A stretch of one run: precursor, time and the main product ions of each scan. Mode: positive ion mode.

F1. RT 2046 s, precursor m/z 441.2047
|| m/z || intensidad ||
|| 94.132 || 47 ||
|| 119.921 || 54 ||
|| 164.071 || 108 ||
|| 188.090 || 52 ||
|| 196.061 || 114 ||
|| 204.100 || 46 ||
|| 204.247 || 45 ||
|| 220.097 || 999 ||
|| 222.112 || 412 ||
|| 272.776 || 47 ||

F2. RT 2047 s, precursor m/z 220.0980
|| m/z || intensidad ||
|| 64.934 || 39 ||
|| 178.050 || 437 ||
|| 196.060 || 999 ||
|| 220.097 || 772 ||

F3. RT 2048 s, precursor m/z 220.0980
|| m/z || intensidad ||
|| 72.098 || 37 ||
|| 172.952 || 49 ||
|| 178.050 || 367 ||
|| 178.063 || 48 ||
|| 196.061 || 999 ||
|| 220.097 || 792 ||

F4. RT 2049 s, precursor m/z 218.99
|| m/z || intensidad ||
|| 51.048 || 32 ||
|| 136.932 || 51 ||
|| 150.180 || 37 ||
|| 154.942 || 189 ||
|| 172.953 || 999 ||
|| 190.963 || 707 ||

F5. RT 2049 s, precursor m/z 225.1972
|| m/z || intensidad ||
|| 57.071 || 322 ||
|| 71.087 || 119 ||
|| 85.102 || 96 ||
|| 100.113 || 235 ||
|| 105.035 || 53 ||
|| 160.988 || 65 ||
|| 225.196 || 999 ||

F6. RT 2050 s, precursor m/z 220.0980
|| m/z || intensidad ||
|| 53.913 || 39 ||
|| 178.050 || 474 ||
|| 196.060 || 999 ||
|| 220.097 || 878 ||

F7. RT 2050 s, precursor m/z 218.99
|| m/z || intensidad ||
|| 154.941 || 240 ||
|| 167.141 || 33 ||
|| 172.952 || 999 ||
|| 190.963 || 417 ||

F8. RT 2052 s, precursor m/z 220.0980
|| m/z || intensidad ||
|| 137.954 || 74 ||
|| 172.834 || 79 ||
|| 172.952 || 83 ||
|| 178.051 || 458 ||
|| 196.061 || 999 ||
|| 220.097 || 989 ||

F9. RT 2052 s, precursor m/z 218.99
|| m/z || intensidad ||
|| 143.171 || 33 ||
|| 154.942 || 187 ||
|| 159.034 || 28 ||
|| 172.952 || 999 ||
|| 190.963 || 585 ||
|| 195.969 || 45 ||

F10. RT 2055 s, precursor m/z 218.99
|| m/z || intensidad ||
|| 110.109 || 35 ||
|| 154.942 || 209 ||
|| 172.952 || 999 ||
|| 190.963 || 710 ||
|| 195.968 || 50 ||

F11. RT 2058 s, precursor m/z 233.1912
|| m/z || intensidad ||
|| 67.055 || 234 ||
|| 81.071 || 343 ||
|| 93.071 || 207 ||
|| 95.086 || 393 ||
|| 107.086 || 218 ||
|| 109.102 || 220 ||
|| 121.102 || 338 ||
|| 135.117 || 252 ||
|| 215.180 || 234 ||
|| 233.190 || 999 ||

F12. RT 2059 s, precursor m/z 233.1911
|| m/z || intensidad ||
|| 67.055 || 262 ||
|| 81.071 || 299 ||
|| 93.071 || 260 ||
|| 95.086 || 412 ||
|| 107.086 || 227 ||
|| 109.102 || 360 ||
|| 121.102 || 318 ||
|| 135.117 || 305 ||
|| 215.179 || 319 ||
|| 233.190 || 999 ||

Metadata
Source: Streptomyces coelicolor
Instrument: Diones UltiMate 3000
Preparation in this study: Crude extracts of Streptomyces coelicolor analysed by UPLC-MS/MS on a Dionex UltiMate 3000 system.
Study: Streptomyces data August 2019
MassIVE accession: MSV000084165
